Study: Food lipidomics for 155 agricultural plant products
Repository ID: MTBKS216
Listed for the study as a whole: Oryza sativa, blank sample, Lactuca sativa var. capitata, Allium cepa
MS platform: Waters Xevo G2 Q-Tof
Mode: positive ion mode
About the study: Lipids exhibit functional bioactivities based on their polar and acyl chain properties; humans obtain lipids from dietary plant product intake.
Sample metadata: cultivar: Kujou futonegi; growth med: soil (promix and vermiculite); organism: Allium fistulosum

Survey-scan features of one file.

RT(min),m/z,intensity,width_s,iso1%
0.35,536.051,6.0e2,7,-
0.35,549.009,5.7e2,5,-
0.35,118.999,3.5e2,7,-
0.37,101.042,1.3e3,7,-
0.37,209.013,1.3e3,6,-
0.37,507.056,9.3e2,5,-
0.37,142.999,7.4e2,7,-
0.37,171.152,5.1e2,6,-
0.37,133.053,4.6e2,3,-
0.37,190.959,3.5e2,4,-
0.37,101.007,3.0e2,5,-
0.37,177.004,2.9e2,5,-
0.37,358.037,1.0e3,2,-
0.37,144.985,9.1e2,2,-
0.37,391.013,7.7e2,4,-
0.37,353.038,7.4e2,5,-
0.37,290.993,7.4e2,10,-
0.37,171.144,6.2e2,6,-
0.37,713.031,4.9e2,3,-
0.37,461.011,4.3e2,7,-
0.37,116.984,2.9e2,2,-
0.38,179.001,1.4e3,5,-
0.38,111.027,1.2e3,3,-
0.38,237.042,1.2e3,1,-
0.38,429.030,1.1e3,2,-
0.38,114.046,1.0e3,9,-
0.38,399.039,8.9e2,6,-
0.38,115.039,8.0e2,3,-
0.38,567.008,8.0e2,8,-
0.38,253.042,7.5e2,5,-
0.38,305.016,7.3e2,4,-
0.38,210.996,5.6e2,2,-
0.38,300.997,4.8e2,3,-
0.38,683.072,4.8e2,6,-
0.38,139.112,4.8e2,5,-
0.38,195.998,3.7e2,6,-
0.38,286.005,9.9e2,3,-
0.38,168.981,8.0e2,6,-
0.38,187.123,5.1e2,2,-
0.38,353.023,4.7e2,4,-
0.38,166.048,4.4e2,4,-
0.38,257.071,3.1e2,3,-
0.38,432.067,3.0e2,4,-
0.39,327.049,1.3e3,2,-
0.39,136.955,9.3e2,2,-
0.39,125.009,7.7e2,4,-
0.39,582.983,6.0e2,1,-
0.39,471.092,5.7e2,2,-
0.39,209.157,3.8e2,2,-
0.39,197.005,1.1e3,2,-
0.39,101.045,1.0e3,2,-
0.39,376.029,8.3e2,2,-
0.39,490.995,3.3e2,4,-
0.39,480.929,3.0e2,2,-
0.40,324.028,1.3e3,6,-
0.40,301.002,7.5e2,3,-
0.40,447.018,7.3e2,4,-
0.40,170.132,5.8e2,3,-
0.40,234.015,5.7e2,3,-
0.40,148.034,5.7e2,2,-
0.40,173.046,4.5e2,3,-
0.40,207.067,4.0e2,3,-
0.40,144.006,3.6e2,4,-
0.40,573.040,3.5e2,2,-
0.40,482.927,3.2e2,2,-
0.40,463.016,3.0e2,2,-
0.40,461.000,7.4e2,3,-
0.40,225.146,5.8e2,3,-
0.40,435.020,5.0e2,2,-
0.40,132.054,4.8e2,2,-
0.40,188.960,4.3e2,2,-
0.40,112.035,4.3e2,6,-
0.40,206.071,3.6e2,3,-
0.41,234.021,8.6e2,3,-
0.41,146.019,7.3e2,2,-
0.41,277.016,4.3e2,2,-
0.41,226.971,4.3e2,2,-
0.41,164.027,4.0e2,3,-
0.41,388.982,4.7e2,2,-
0.41,471.098,3.7e2,2,-
0.41,167.104,3.2e2,2,-
0.41,162.012,3.0e2,5,-
0.42,287.008,1.2e3,8,-
0.42,178.990,7.8e2,2,-
0.42,217.020,6.3e2,3,-
0.42,551.023,5.3e2,2,-
0.42,381.064,4.8e2,3,-
0.42,240.978,3.6e2,2,-
0.42,166.043,2.9e2,4,-
0.42,239.060,8.6e2,3,-
0.42,169.068,6.9e2,3,-
0.42,217.015,4.3e2,2,-
0.42,177.046,4.1e2,2,-
0.42,158.994,4.0e2,4,-
0.42,430.016,2.9e2,3,-
0.42,237.043,1.2e3,2,-
0.42,314.962,8.2e2,1,-
0.42,147.011,7.0e2,1,-
0.42,383.091,7.0e2,5,-
0.42,316.952,4.2e2,2,-
0.42,182.987,3.6e2,2,-
0.42,610.965,3.6e2,2,-
0.42,431.027,3.0e2,3,-
0.42,277.037,2.6e2,2,-
0.43,179.004,1.3e3,2,-
0.43,115.059,1.1e3,4,-
0.43,187.133,9.8e2,3,-
0.43,314.968,8.8e2,2,-
0.43,199.131,8.3e2,1,-
0.43,136.956,7.6e2,5,-
0.43,519.047,4.5e2,2,-
0.43,291.192,3.3e2,2,-
0.44,104.984,1.5e3,10,-
0.44,237.025,1.2e3,3,-
0.44,187.130,1.1e3,3,-
0.44,190.954,8.1e2,2,-
0.44,137.011,5.7e2,5,-
0.44,127.024,4.3e2,5,-
0.44,327.039,1.5e3,2,-
0.44,170.128,7.5e2,2,-
0.44,309.945,6.8e2,3,-
0.44,233.012,4.6e2,3,-
0.44,116.981,3.8e2,3,-
0.44,330.989,3.8e2,1,-
0.44,566.999,3.5e2,2,-
0.44,156.975,3.4e2,2,-
0.45,307.029,1.0e3,3,-
0.45,589.032,7.9e2,1,-
0.45,179.001,7.4e2,2,-
0.45,268.920,5.2e2,3,-
0.45,149.023,4.2e2,2,-
0.45,398.046,4.2e2,3,-
0.45,283.998,3.7e2,2,-
0.45,101.048,3.5e2,2,-
0.45,241.210,3.2e2,2,-
0.45,240.984,2.8e2,2,-
0.45,139.120,2.7e2,2,-
0.45,339.022,5.1e2,2,-
0.45,201.037,4.1e2,2,-
0.45,182.125,2.7e2,2,-
0.46,411.021,3.6e2,3,-
0.46,131.000,3.4e2,3,-
0.46,199.187,3.0e2,2,-
0.46,326.044,1.3e3,3,-
0.46,485.045,8.5e2,3,-
0.46,318.980,6.6e2,5,-
0.46,149.049,5.3e2,1,-
0.46,155.975,4.6e2,3,-
0.46,311.945,4.4e2,5,-
0.46,169.071,4.2e2,2,-
0.46,429.007,1.0e3,2,-
0.46,177.059,5.3e2,2,-
0.46,413.040,4.7e2,3,-
0.46,211.029,3.9e2,2,-
0.46,505.083,3.9e2,2,-
0.46,113.097,2.8e2,4,-
0.47,149.932,7.1e2,6,-
0.47,287.006,6.1e2,2,-
0.47,149.045,3.4e2,3,-
0.47,228.197,9.6e2,6,-
0.47,591.035,5.4e2,2,-
0.47,226.969,4.4e2,1,-
0.47,270.927,3.1e2,2,-
0.47,264.989,2.7e2,3,-
0.48,253.037,9.4e2,5,-
0.48,197.013,6.2e2,3,-
0.48,291.199,6.2e2,1,-
0.48,339.025,5.7e2,2,-
0.48,589.015,5.0e2,3,-
0.48,114.046,4.2e2,1,-
0.48,269.022,2.9e2,2,-
0.48,505.044,2.7e2,3,-
0.48,177.995,2.6e2,2,-
0.48,326.051,9.6e2,1,-
0.48,445.002,4.5e2,3,-
0.48,381.069,3.3e2,2,-
0.48,122.996,2.9e2,5,-
0.49,237.021,6.2e2,3,-
0.49,156.982,6.5e2,9,-
0.50,326.045,9.8e2,2,-
0.50,144.982,7.1e2,6,-
0.50,429.023,6.3e2,2,-
0.50,287.001,5.2e2,2,-
0.50,266.998,4.9e2,4,-
0.50,139.025,3.6e2,3,-
0.50,109.104,3.3e2,3,-
0.50,188.960,2.9e2,2,-
0.50,177.055,6.2e2,3,-
0.50,355.000,5.0e2,2,-
0.50,114.049,4.6e2,2,-
0.50,445.011,4.1e2,4,-
0.50,357.010,1.0e3,2,-
0.50,318.974,6.8e2,4,-
0.50,503.052,5.6e2,2,-
0.50,391.285,3.6e2,2,-
0.50,359.026,2.7e2,2,-
0.51,487.053,3.7e2,2,-
0.51,217.017,3.4e2,3,-
0.51,269.014,2.8e2,2,-
0.51,149.045,8.4e2,3,-
